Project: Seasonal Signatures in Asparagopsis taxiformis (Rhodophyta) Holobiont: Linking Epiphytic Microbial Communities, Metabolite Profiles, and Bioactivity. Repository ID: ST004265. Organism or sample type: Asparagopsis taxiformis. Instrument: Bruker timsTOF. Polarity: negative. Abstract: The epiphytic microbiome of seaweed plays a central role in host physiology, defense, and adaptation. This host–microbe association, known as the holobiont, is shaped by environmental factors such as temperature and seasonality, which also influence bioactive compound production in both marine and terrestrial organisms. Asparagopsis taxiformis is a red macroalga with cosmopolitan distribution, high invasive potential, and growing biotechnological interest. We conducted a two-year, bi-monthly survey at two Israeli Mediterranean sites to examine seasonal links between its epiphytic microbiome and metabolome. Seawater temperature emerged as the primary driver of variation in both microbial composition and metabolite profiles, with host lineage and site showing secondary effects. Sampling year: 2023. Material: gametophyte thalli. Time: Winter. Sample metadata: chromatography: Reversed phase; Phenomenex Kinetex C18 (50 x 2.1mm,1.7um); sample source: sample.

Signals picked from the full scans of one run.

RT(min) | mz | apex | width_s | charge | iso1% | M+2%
1.04 | 332.8448 | 1.7e3 | 42 | - | - | -
1.08 | 219.9076 | 2.3e3 | 96 | - | - | -
1.11 | 229.8885 | 1.5e3 | 23 | - | - | -
1.15 | 302.8669 | 1.2e3 | 13 | - | - | -
1.20 | 385.8275 | 1.3e3 | 15 | - | - | -
1.25 | 298.9020 | 2.1e3 | 87 | - | - | -
1.34 | 213.8511 | 1.2e3 | 5 | - | - | -
1.40 | 255.2336 | 1.3e3 | 10 | - | - | -
1.44 | 132.9822 | 2.3e3 | 110 | - | - | -
1.46 | 282.8711 | 2.0e3 | 64 | - | - | -
1.51 | 116.9508 | 2.5e3 | 244 | - | - | -
1.51 | 385.8268 | 1.3e3 | 15 | - | - | -
1.52 | 232.8972 | 2.0e3 | 81 | - | - | -
1.54 | 352.8412 | 1.6e3 | 47 | - | - | -
1.58 | 350.7351 | 1.4e3 | 23 | - | - | -
1.59 | 335.8532 | 2.0e3 | 54 | - | - | -
1.59 | 302.8677 | 1.5e3 | 20 | - | - | -
1.63 | 260.8825 | 2.0e3 | 90 | - | - | -
1.68 | 306.8980 | 1.4e3 | 16 | - | - | -
1.70 | 355.8490 | 1.5e3 | 14 | - | - | -
1.70 | 255.2336 | 1.2e3 | 12 | - | - | -
1.71 | 388.8353 | 2.6e3 | 110 | - | - | -
1.76 | 156.9435 | 3.1e3 | 256 | - | - | -
1.87 | 252.8936 | 2.4e3 | 100 | - | - | -
1.90 | 118.9138 | 1.1e3 | 8 | - | - | -
1.92 | 338.8616 | 1.3e3 | 10 | - | - | -
1.94 | 302.8677 | 1.3e3 | 9 | - | - | -
1.99 | 305.8763 | 1.9e3 | 74 | - | - | -
1.99 | 198.9542 | 1.7e3 | 134 | - | - | -
2.02 | 285.8795 | 2.0e3 | 106 | - | - | -
2.02 | 176.9363 | 1.4e3 | 22 | - | - | -
2.06 | 322.8634 | 3.2e3 | 130 | - | - | -
2.09 | 428.8278 | 2.0e3 | 106 | - | - | -
2.11 | 280.8744 | 1.4e3 | 5 | - | - | -
2.18 | 335.8534 | 1.5e3 | 12 | - | - | -
2.19 | 304.8326 | 2.7e3 | 64 | - | - | -
2.26 | 255.2333 | 1.3e3 | 22 | - | - | -
2.30 | 306.8306 | 3.4e3 | 63 | - | - | -
2.33 | 494.7992 | 1.6e3 | 16 | - | - | -
2.40 | 338.8617 | 1.5e3 | 38 | - | - | -
2.49 | 346.8472 | 1.4e3 | 74 | - | - | -
2.50 | 262.9081 | 2.1e3 | 176 | - | - | -
2.55 | 306.8983 | 1.8e3 | 76 | - | - | -
2.62 | 264.9263 | 2.0e3 | 198 | - | - | -
2.64 | 235.9058 | 2.6e3 | 168 | - | - | -
2.66 | 308.8849 | 1.4e3 | 4 | - | - | -
2.71 | 216.8338 | 1.0e3 | 7 | - | - | -
2.73 | 280.8750 | 1.2e3 | 11 | - | - | -
2.97 | 176.9365 | 1.8e3 | 32 | - | - | -
3.12 | 308.8843 | 1.2e3 | 12 | - | - | -
3.15 | 176.9363 | 1.3e3 | 13 | - | - | -
3.36 | 198.8404 | 1.1e3 | 7 | - | - | -
3.41 | 194.9065 | 1.2e3 | 6 | - | - | -
3.45 | 198.9541 | 1.4e3 | 20 | - | - | -
3.55 | 308.8842 | 1.6e3 | 43 | - | - | -
3.55 | 255.9017 | 1.1e3 | 8 | - | - | -
3.69 | 252.7523 | 1.7e3 | 49 | - | - | -
3.72 | 494.7990 | 1.4e3 | 37 | - | - | -
3.76 | 174.8414 | 1.5e3 | 14 | - | - | -
3.81 | 198.9538 | 1.6e3 | 16 | - | - | -
3.81 | 294.8132 | 1.5e3 | 57 | - | - | -
3.82 | 346.8474 | 1.3e3 | 14 | - | - | -
3.86 | 144.9757 | 1.6e3 | 59 | - | - | -
3.89 | 274.8215 | 2.5e3 | 36 | - | - | -
3.91 | 291.8965 | 1.2e3 | 13 | - | - | -
3.93 | 276.8195 | 1.7e3 | 15 | - | - | -
3.94 | 341.8699 | 1.3e3 | 8 | - | - | -
3.96 | 428.8287 | 1.3e3 | 8 | - | - | -
4.03 | 310.8786 | 1.1e3 | 11 | - | - | -
4.06 | 198.9536 | 1.1e3 | 5 | - | - | -
4.12 | 291.8965 | 1.4e3 | 24 | - | - | -
4.17 | 244.9062 | 1.3e3 | 7 | - | - | -
4.20 | 422.6750 | 1.6e3 | 26 | - | - | -
4.20 | 312.8197 | 1.5e3 | 15 | - | - | -
4.20 | 346.8475 | 1.4e3 | 12 | - | - | -
4.25 | 434.8450 | 2.6e3 | 196 | - | - | -
4.27 | 164.8995 | 1.7e3 | 103 | - | - | -
4.27 | 204.9715 | 1.1e3 | 8 | - | - | -
4.29 | 494.7991 | 1.2e3 | 6 | - | - | -
4.30 | 198.9544 | 1.2e3 | 9 | - | - | -
4.34 | 195.0666 | 1.5e3 | 15 | - | - | -
4.36 | 468.6632 | 2.6e3 | 29 | - | - | -
4.37 | 162.9015 | 1.7e3 | 118 | - | - | -
4.42 | 296.7610 | 1.3e3 | 14 | - | - | -
4.44 | 462.6696 | 2.6e3 | 28 | - | - | -
4.51 | 508.5895 | 1.3e3 | 8 | - | - | -
4.53 | 306.8980 | 1.9e3 | 105 | - | - | -
4.60 | 204.9710 | 1.4e3 | 15 | - | - | -
4.60 | 438.7315 | 1.2e3 | 4 | - | - | -
4.68 | 312.8227 | 2.7e3 | 48 | - | - | -
4.69 | 302.8340 | 3.0e3 | 11 | - | - | -
4.69 | 500.8163 | 2.2e3 | 117 | - | - | -
4.71 | 306.8298 | 3.2e3 | 14 | - | - | -
4.73 | 296.7606 | 1.6e3 | 17 | - | - | -
4.75 | 136.0167 | 2.0e3 | 13 | - | - | -
4.77 | 307.1554 | 2.6e3 | 11 | - | - | -
4.78 | 118.9118 | 1.9e3 | 105 | - | - | -
4.78 | 255.2335 | 1.4e3 | 9 | - | - | -
4.82 | 242.1767 | 2.2e3 | 7 | - | - | -
4.84 | 591.6137 | 1.5e3 | 25 | - | - | -
4.85 | 182.9890 | 1.6e3 | 32 | - | - | -
4.85 | 589.6159 | 1.4e3 | 8 | - | - | -
4.89 | 318.7619 | 3.2e3 | 26 | - | - | -
4.90 | 324.7558 | 3.5e3 | 24 | - | - | -
4.90 | 332.7195 | 1.3e3 | 13 | - | - | -
4.92 | 340.9040 | 3.0e3 | 12 | - | - | -
4.92 | 344.9001 | 2.4e3 | 11 | - | - | -
4.92 | 264.9267 | 1.1e3 | 10 | - | - | -
4.94 | 116.9508 | 1.6e3 | 18 | - | - | -
4.98 | 142.9173 | 1.3e3 | 25 | - | - | -
4.98 | 270.9434 | 1.2e3 | 9 | - | - | -
5.03 | 255.1609 | 2.0e3 | 23 | - | - | -
5.03 | 430.8288 | 1.5e3 | 6 | - | - | -
5.07 | 140.9195 | 1.3e3 | 18 | - | - | -
5.09 | 290.7670 | 1.9e3 | 116 | - | - | -
5.11 | 460.6351 | 2.0e3 | 6 | - | - | -
5.13 | 289.0644 | 1.6e3 | 6 | - | - | -
5.15 | 138.9405 | 3.3e3 | 10 | - | - | -
5.15 | 140.9382 | 3.2e3 | 9 | - | - | -
5.15 | 348.7370 | 2.7e3 | 8 | - | - | -
5.15 | 564.5796 | 1.9e3 | 9 | - | - | -
5.15 | 566.5780 | 1.7e3 | 5 | - | - | -
5.18 | 274.8212 | 1.9e3 | 11 | - | - | -
5.18 | 346.7393 | 1.9e3 | 10 | - | - | -
5.18 | 126.9222 | 1.5e3 | 9 | - | - | -
5.22 | 272.8232 | 2.6e3 | 14 | - | - | -
5.22 | 290.8480 | 1.3e3 | 29 | - | - | -
5.24 | 375.6749 | 2.6e3 | 36 | - | - | -
5.24 | 299.0452 | 1.5e3 | 22 | - | - | -
5.24 | 226.8740 | 1.5e3 | 15 | - | - | -
5.24 | 178.8442 | 1.3e3 | 7 | - | - | -
5.26 | 448.5856 | 3.2e3 | 6 | - | - | -
5.26 | 454.5797 | 2.8e3 | 6 | - | - | -
5.26 | 228.8334 | 2.7e3 | 35 | - | - | -
5.26 | 242.7498 | 2.1e3 | 5 | - | - | -
5.26 | 120.9098 | 2.0e3 | 97 | - | - | -
5.26 | 226.8350 | 1.6e3 | 20 | - | - | -
5.26 | 286.7397 | 1.5e3 | 6 | - | - | -
5.28 | 458.6742 | 3.2e3 | 7 | - | - | -
5.28 | 261.0601 | 2.9e3 | 33 | - | - | -
5.28 | 642.5093 | 2.5e3 | 9 | - | - | -
5.28 | 252.7522 | 2.3e3 | 36 | - | - | -
5.28 | 265.1816 | 2.2e3 | 12 | - | - | -
5.28 | 640.5103 | 2.2e3 | 9 | - | - | -
5.28 | 644.5068 | 2.1e3 | 7 | - | - | -
5.30 | 460.6730 | 2.5e3 | 5 | - | - | -
5.30 | 250.7541 | 2.0e3 | 46 | - | - | -
5.34 | 292.8459 | 1.5e3 | 16 | - | - | -
5.34 | 432.6951 | 1.3e3 | 13 | - | - | -
5.37 | 371.6789 | 3.1e3 | 32 | - | - | -
5.37 | 240.0792 | 2.8e3 | 34 | - | - | -
5.37 | 444.6496 | 2.8e3 | 8 | - | - | -
5.37 | 241.0755 | 1.4e3 | 18 | - | - | -
5.39 | 536.5476 | 2.9e3 | 5 | - | - | -
5.39 | 221.0676 | 2.5e3 | 27 | - | - | -
5.39 | 542.5428 | 2.2e3 | 8 | - | - | -
5.39 | 230.8312 | 1.4e3 | 19 | - | - | -
5.41 | 410.7369 | 2.9e3 | 6 | - | - | -
5.41 | 412.7353 | 2.1e3 | 6 | - | - | -
5.43 | 480.1752 | 2.7e3 | 5 | - | - | -
5.43 | 546.1135 | 2.5e3 | 9 | - | - | -
5.47 | 355.1512 | 3.4e3 | 5 | - | - | -
5.47 | 642.5095 | 1.9e3 | 5 | - | - | -
5.50 | 461.1157 | 2.7e3 | 5 | - | - | -
5.50 | 205.1240 | 2.3e3 | 5 | - | - | -
5.52 | 164.0720 | 3.4e3 | 8 | - | - | -
5.52 | 412.6690 | 2.8e3 | 8 | - | - | -
5.54 | 202.0516 | 2.6e3 | 6 | - | - | -
5.54 | 351.2184 | 2.2e3 | 7 | - | - | -
5.54 | 414.6669 | 1.8e3 | 6 | - | - | -
5.56 | 572.5702 | 2.3e3 | 6 | - | - | -
5.56 | 570.5721 | 2.1e3 | 5 | - | - | -
5.56 | 272.8235 | 1.8e3 | 12 | - | - | -
5.56 | 347.1256 | 1.2e3 | 9 | - | - | -
5.56 | 310.9365 | 1.2e3 | 14 | - | - | -
5.58 | 454.6609 | 3.0e3 | 7 | - | - | -
5.62 | 671.5045 | 2.0e3 | 5 | - | - | -
5.63 | 164.8994 | 1.6e3 | 15 | - | - | -
5.65 | 290.8481 | 1.4e3 | 9 | - | - | -
5.67 | 414.6831 | 1.5e3 | 18 | - | - | -
5.67 | 422.6747 | 1.5e3 | 6 | - | - | -
5.67 | 291.8966 | 1.1e3 | 10 | - | - | -
5.69 | 416.7175 | 2.8e3 | 9 | - | - | -
5.69 | 496.6456 | 2.8e3 | 6 | - | - | -
5.69 | 358.9542 | 2.6e3 | 7 | - | - | -
5.69 | 420.7135 | 2.6e3 | 6 | - | - | -
5.69 | 502.6380 | 2.5e3 | 7 | - | - | -
5.69 | 478.7373 | 1.9e3 | 5 | - | - | -
5.69 | 444.6405 | 1.8e3 | 5 | - | - | -
5.69 | 416.9014 | 1.4e3 | 10 | - | - | -
5.71 | 464.7215 | 2.3e3 | 5 | - | - | -
5.71 | 502.6012 | 2.1e3 | 7 | - | - | -
5.71 | 252.7523 | 1.5e3 | 13 | - | - | -
5.73 | 526.5786 | 2.1e3 | 5 | - | - | -
5.77 | 544.5797 | 2.1e3 | 4 | - | - | -
5.77 | 404.7444 | 1.6e3 | 5 | - | - | -
5.78 | 524.6338 | 1.8e3 | 4 | - | - | -
5.78 | 117.9290 | 1.7e3 | 13 | - | - | -
5.80 | 622.5010 | 1.5e3 | 4 | - | - | -
5.80 | 306.8980 | 1.4e3 | 46 | - | - | -
5.82 | 431.0479 | 2.3e3 | 4 | - | - | -
5.82 | 624.4984 | 1.9e3 | 4 | - | - | -
5.84 | 470.6565 | 2.0e3 | 6 | - | - | -
5.85 | 311.1868 | 2.0e3 | 4 | - | - | -
5.87 | 230.8116 | 3.4e3 | 107 | - | - | -
5.87 | 170.8454 | 3.3e3 | 23 | - | - | -
5.87 | 596.5762 | 2.1e3 | 6 | - | - | -
5.87 | 422.6746 | 1.9e3 | 7 | - | - | -
5.87 | 246.8259 | 1.4e3 | 4 | - | - | -
5.87 | 462.6688 | 1.4e3 | 7 | - | - | -
5.89 | 590.5825 | 2.0e3 | 4 | - | - | -
5.91 | 244.8285 | 1.9e3 | 22 | - | - | -
5.91 | 262.9083 | 1.3e3 | 44 | - | - | -
5.93 | 188.9058 | 1.4e3 | 12 | - | - | -
5.93 | 312.8229 | 1.3e3 | 14 | - | - | -
5.93 | 352.8649 | 1.1e3 | 7 | - | - | -
5.95 | 296.7610 | 1.6e3 | 86 | - | - | -
5.97 | 363.1824 | 3.2e3 | 5 | - | - | -
5.97 | 423.2036 | 2.8e3 | 5 | - | - | -
5.98 | 303.8449 | 2.8e3 | 8 | - | - | -
5.98 | 291.8970 | 1.4e3 | 11 | - | - | -
6.00 | 138.9409 | 1.6e3 | 12 | - | - | -
6.00 | 164.9196 | 1.6e3 | 7 | - | - | -
6.02 | 166.9177 | 1.6e3 | 7 | - | - | -
6.04 | 360.7547 | 3.1e3 | 9 | - | - | -
6.04 | 362.7528 | 2.9e3 | 9 | - | - | -
6.04 | 522.8079 | 1.4e3 | 5 | - | - | -
6.08 | 476.8715 | 2.1e3 | 4 | - | - | -
6.08 | 456.8356 | 2.0e3 | 97 | - | - | -
6.08 | 612.7983 | 1.5e3 | 17 | - | - | -
6.11 | 500.8167 | 2.2e3 | 63 | - | - | -
6.11 | 420.6611 | 1.1e3 | 15 | - | - | -
6.13 | 310.9359 | 1.6e3 | 107 | - | - | -
6.13 | 194.9067 | 1.3e3 | 15 | - | - | -
6.17 | 277.1814 | 2.0e3 | 10 | - | - | -
6.17 | 184.9685 | 1.4e3 | 11 | - | - | -
6.22 | 320.7421 | 3.4e3 | 5 | - | - | -
6.22 | 476.6857 | 3.4e3 | 6 | - | - | -
6.22 | 520.6940 | 3.2e3 | 5 | - | - | -
6.22 | 162.9605 | 3.0e3 | 175 | - | - | -
6.22 | 318.7438 | 2.9e3 | 5 | - | - | -
6.22 | 252.8334 | 2.6e3 | 5 | - | - | -
6.22 | 300.8191 | 2.4e3 | 8 | - | - | -
6.22 | 522.6915 | 2.0e3 | 5 | - | - | -
6.22 | 118.9120 | 1.3e3 | 14 | - | - | -
6.26 | 646.5542 | 2.8e3 | 5 | - | - | -
6.26 | 640.5589 | 2.6e3 | 5 | - | - | -
6.26 | 246.8267 | 1.9e3 | 12 | - | - | -
6.28 | 244.8285 | 3.3e3 | 10 | - | - | -
6.28 | 427.2344 | 3.3e3 | 5 | - | - | -
6.28 | 374.1165 | 3.1e3 | 6 | - | - | -
6.28 | 372.1183 | 2.8e3 | 5 | - | - | -
6.28 | 179.1082 | 2.7e3 | 6 | - | - | -
6.30 | 242.8305 | 1.4e3 | 7 | - | - | -
6.34 | 310.8785 | 3.0e3 | 150 | - | - | -
6.34 | 144.9650 | 1.6e3 | 111 | - | - | -
6.36 | 259.1924 | 3.2e3 | 39 | - | - | -
6.36 | 252.7521 | 3.1e3 | 16 | - | - | -
6.36 | 194.9062 | 1.2e3 | 7 | - | - | -
6.38 | 772.4135 | 3.4e3 | 5 | - | - | -
6.38 | 782.4038 | 3.3e3 | 4 | - | - | -
6.38 | 350.8711 | 3.2e3 | 104 | - | - | -
6.38 | 291.1610 | 2.1e3 | 4 | - | - | -
6.38 | 144.9758 | 1.8e3 | 53 | - | - | -
6.38 | 306.8987 | 1.2e3 | 12 | - | - | -
6.40 | 137.0247 | 2.6e3 | 5 | - | - | -
6.40 | 666.5093 | 2.6e3 | 5 | - | - | -
6.40 | 668.5070 | 2.0e3 | 4 | - | - | -
6.40 | 664.5103 | 1.9e3 | 4 | - | - | -
6.40 | 270.9434 | 1.8e3 | 135 | - | - | -
6.40 | 246.8995 | 1.5e3 | 21 | - | - | -
6.41 | 506.8335 | 3.1e3 | 101 | - | - | -
6.41 | 522.8077 | 1.3e3 | 27 | - | - | -
6.43 | 241.2174 | 1.7e3 | 20 | - | - | -
6.43 | 352.8648 | 1.5e3 | 32 | - | - | -
6.45 | 354.9016 | 3.3e3 | 12 | - | - | -
6.45 | 244.9066 | 2.9e3 | 158 | - | - | -
6.45 | 356.9005 | 1.8e3 | 9 | - | - | -
6.45 | 204.9712 | 1.7e3 | 127 | - | - | -
6.47 | 416.8430 | 2.8e3 | 98 | - | - | -
6.47 | 267.1973 | 2.0e3 | 11 | - | - | -
6.47 | 352.9037 | 1.7e3 | 9 | - | - | -
6.49 | 704.6500 | 2.8e3 | 7 | - | - | -
6.49 | 420.6597 | 1.5e3 | 6 | - | - | -
6.51 | 276.8000 | 2.7e3 | 135 | - | - | -
6.51 | 702.6519 | 2.3e3 | 5 | - | - | -
6.51 | 418.6616 | 1.9e3 | 5 | - | - | -
6.57 | 271.2289 | 2.8e3 | 8 | - | - | -
6.57 | 404.7391 | 2.2e3 | 5 | - | - | -
6.57 | 546.8263 | 1.8e3 | 53 | - | - | -
6.61 | 444.7126 | 3.4e3 | 5 | - | - | -
6.61 | 448.7087 | 3.2e3 | 5 | - | - | -
6.61 | 372.9953 | 3.0e3 | 7 | - | - | -
6.61 | 430.6973 | 3.0e3 | 5 | - | - | -
6.61 | 434.6928 | 2.8e3 | 5 | - | - | -
6.61 | 384.6910 | 2.7e3 | 5 | - | - | -
6.61 | 388.6874 | 2.7e3 | 5 | - | - | -
6.65 | 421.1434 | 2.2e3 | 7 | - | - | -
6.65 | 246.8268 | 1.4e3 | 11 | - | - | -
6.68 | 121.0298 | 2.8e3 | 11 | - | - | -
6.70 | 400.6683 | 1.5e3 | 6 | - | - | -
6.73 | 546.8266 | 1.5e3 | 30 | - | - | -
6.73 | 184.9684 | 1.3e3 | 10 | - | - | -
6.75 | 612.7985 | 1.4e3 | 29 | - | - | -
6.79 | 356.9182 | 1.7e3 | 11 | - | - | -
6.81 | 182.9303 | 3.2e3 | 10 | - | - | -
6.81 | 184.9281 | 2.5e3 | 9 | - | - | -
6.81 | 376.9077 | 2.0e3 | 97 | - | - | -
6.81 | 406.7404 | 1.8e3 | 9 | - | - | -
6.81 | 286.7405 | 1.7e3 | 6 | - | - | -
6.81 | 404.7423 | 1.5e3 | 8 | - | - | -
6.81 | 364.7496 | 1.3e3 | 8 | - | - | -
6.84 | 499.7298 | 3.3e3 | 5 | - | - | -
6.84 | 318.7423 | 1.6e3 | 10 | - | - | -
6.84 | 568.7482 | 1.4e3 | 8 | - | - | -
6.86 | 166.9578 | 2.2e3 | 166 | - | - | -
6.86 | 375.0108 | 1.4e3 | 6 | - | - | -
6.90 | 258.8444 | 2.9e3 | 10 | - | - | -
6.90 | 260.8424 | 2.5e3 | 7 | - | - | -
6.92 | 284.8410 | 3.2e3 | 4 | - | - | -
6.92 | 288.8371 | 2.9e3 | 4 | - | - | -
6.92 | 114.9343 | 1.8e3 | 13 | - | - | -
6.92 | 256.8462 | 1.5e3 | 8 | - | - | -
6.94 | 269.2132 | 1.7e3 | 20 | - | - | -
6.96 | 288.1611 | 3.2e3 | 5 | - | - | -
6.98 | 318.8473 | 3.2e3 | 5 | - | - | -
6.98 | 612.6191 | 3.2e3 | 6 | - | - | -
6.98 | 614.6170 | 3.1e3 | 5 | - | - | -
6.98 | 544.5762 | 3.0e3 | 6 | - | - | -
7.00 | 297.2075 | 1.7e3 | 4 | - | - | -
7.01 | 562.5826 | 3.3e3 | 4 | - | - | -
7.01 | 387.8662 | 3.2e3 | 4 | - | - | -
7.01 | 340.9401 | 1.7e3 | 8 | - | - | -
7.01 | 286.8911 | 1.4e3 | 10 | - | - | -
7.03 | 274.1819 | 3.1e3 | 8 | - | - | -
7.03 | 344.9364 | 1.8e3 | 6 | - | - | -
7.03 | 246.9428 | 1.2e3 | 15 | - | - | -
7.05 | 344.8287 | 2.5e3 | 4 | - | - | -
7.05 | 392.8483 | 1.7e3 | 5 | - | - | -
7.05 | 184.9687 | 1.4e3 | 13 | - | - | -
7.07 | 353.2012 | 2.7e3 | 5 | - | - | -
7.07 | 419.1082 | 2.0e3 | 4 | - | - | -
7.09 | 202.8358 | 2.3e3 | 10 | - | - | -
7.09 | 160.8433 | 1.5e3 | 20 | - | - | -
7.10 | 249.1141 | 3.3e3 | 17 | - | - | -
7.10 | 297.2444 | 3.0e3 | 8 | - | - | -
7.12 | 470.7252 | 2.5e3 | 5 | - | - | -
7.12 | 242.8303 | 2.1e3 | 10 | - | - | -
7.12 | 352.8643 | 1.6e3 | 30 | - | - | -
7.12 | 144.9652 | 1.4e3 | 46 | - | - | -
7.21 | 248.7562 | 1.9e3 | 11 | - | - | -
7.23 | 221.1188 | 2.8e3 | 13 | - | - | -
7.23 | 182.9303 | 2.0e3 | 23 | - | - | -
7.23 | 184.9282 | 2.0e3 | 10 | - | - | -
7.23 | 319.2318 | 1.8e3 | 10 | - | - | -
7.23 | 364.7492 | 1.3e3 | 17 | - | - | -
7.25 | 530.6395 | 3.5e3 | 8 | - | - | -
7.25 | 416.6649 | 3.4e3 | 7 | - | - | -
7.25 | 286.7409 | 3.2e3 | 8 | - | - | -
7.25 | 320.7402 | 3.2e3 | 11 | - | - | -
7.25 | 490.6470 | 3.0e3 | 8 | - | - | -
7.25 | 318.7423 | 3.0e3 | 15 | - | - | -
7.25 | 422.6575 | 3.0e3 | 8 | - | - | -
7.25 | 492.6453 | 2.8e3 | 8 | - | - | -
7.25 | 646.7030 | 2.8e3 | 6 | - | - | -
7.25 | 669.7276 | 2.7e3 | 10 | - | - | -
7.25 | 310.8252 | 2.6e3 | 8 | - | - | -
7.25 | 308.8271 | 2.4e3 | 7 | - | - | -
7.25 | 288.7387 | 1.8e3 | 5 | - | - | -
7.25 | 284.7426 | 1.6e3 | 8 | - | - | -
7.25 | 684.6597 | 1.4e3 | 5 | - | - | -
7.27 | 671.7250 | 3.3e3 | 10 | - | - | -
7.27 | 532.6374 | 2.7e3 | 8 | - | - | -
7.27 | 252.8097 | 1.8e3 | 7 | - | - | -
7.27 | 296.7603 | 1.7e3 | 7 | - | - | -
7.27 | 322.7380 | 1.6e3 | 5 | - | - | -
7.27 | 298.7580 | 1.4e3 | 5 | - | - | -
7.33 | 291.0433 | 2.6e3 | 4 | - | - | -
7.34 | 202.8362 | 2.8e3 | 5 | - | - | -
7.34 | 287.2236 | 2.1e3 | 73 | - | - | -
7.36 | 299.2598 | 1.8e3 | 12 | - | - | -
7.40 | 335.2237 | 2.1e3 | 4 | - | - | -
7.40 | 376.9079 | 1.4e3 | 16 | - | - | -
7.49 | 337.2062 | 3.0e3 | 5 | - | - | -
7.49 | 690.6675 | 1.6e3 | 7 | - | - | -
7.49 | 490.6470 | 1.3e3 | 6 | - | - | -
7.55 | 325.2393 | 2.6e3 | 5 | - | - | -
7.59 | 353.2339 | 1.3e3 | 4 | - | - | -
7.59 | 392.8555 | 1.2e3 | 10 | - | - | -
7.61 | 298.7398 | 3.0e3 | 9 | - | - | -
7.61 | 292.7463 | 2.4e3 | 10 | - | - | -
7.61 | 588.5667 | 1.5e3 | 5 | - | - | -
7.63 | 310.8253 | 1.9e3 | 6 | - | - | -
7.71 | 391.2500 | 1.9e3 | 4 | - | - | -
7.73 | 321.2115 | 2.6e3 | 5 | - | - | -
7.73 | 251.2024 | 1.4e3 | 6 | - | - | -
7.73 | 194.9064 | 1.3e3 | 8 | - | - | -
7.76 | 138.9409 | 1.6e3 | 7 | - | - | -
7.78 | 299.2025 | 3.0e3 | 5 | - | - | -
7.78 | 352.8637 | 1.8e3 | 59 | - | - | -
